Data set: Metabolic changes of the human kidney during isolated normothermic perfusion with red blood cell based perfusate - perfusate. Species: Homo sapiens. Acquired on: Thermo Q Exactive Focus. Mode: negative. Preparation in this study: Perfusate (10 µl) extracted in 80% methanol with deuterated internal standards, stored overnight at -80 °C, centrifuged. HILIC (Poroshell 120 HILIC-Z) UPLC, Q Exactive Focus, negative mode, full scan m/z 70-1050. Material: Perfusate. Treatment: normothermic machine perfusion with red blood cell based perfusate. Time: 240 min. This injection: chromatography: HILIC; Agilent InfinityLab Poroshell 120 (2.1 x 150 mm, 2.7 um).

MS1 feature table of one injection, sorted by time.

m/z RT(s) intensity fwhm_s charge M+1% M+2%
141.063 800 5.9e4 2 - - -
119.070 800 4.5e4 2 - - -
200.953 801 1.0e5 327 - - -
174.907 801 6.1e4 16 - - -
76.970 802 4.8e4 2 - - -
159.077 802 2.8e4 6 - - -
125.900 803 4.2e4 3 - - -
176.935 803 2.9e4 11 - - -
134.973 804 6.1e4 34 - - -
125.900 804 4.2e4 9 - - -
185.118 804 3.5e4 7 - - -
352.924 805 1.8e5 140 - - -
76.978 805 2.8e4 1 - - -
173.958 805 2.8e4 16 - - -
88.040 806 5.3e4 7 - - -
407.838 806 3.2e4 4 - - -
151.061 806 3.4e4 10 - - -
318.361 807 2.8e4 37 - - -
174.012 807 6.3e4 358 - - -
156.895 807 3.5e4 4 - - -
465.040 807 3.1e4 9 - - -
76.979 808 3.8e4 16 - - -
115.007 808 2.2e5 1 - - -
140.972 808 5.1e4 5 - - -
119.000 808 5.1e4 9 - - -
256.939 809 3.5e4 21 - - -
253.933 809 2.8e4 20 - - -
78.958 810 2.6e5 5 - - -
187.098 810 2.9e4 12 - - -
533.067 810 3.8e4 23 - - -
175.017 811 2.5e5 3 - - -
174.897 812 1.6e5 2 - - -
113.024 812 3.2e4 3 - - -
115.007 812 2.4e5 5 1 6 -
76.970 812 6.2e4 10 - - -
140.972 812 4.4e4 4 - - -
78.958 812 2.5e5 6 - - -
307.876 812 2.8e4 17 - - -
154.966 813 3.5e4 38 - - -
125.900 813 3.9e4 3 - - -
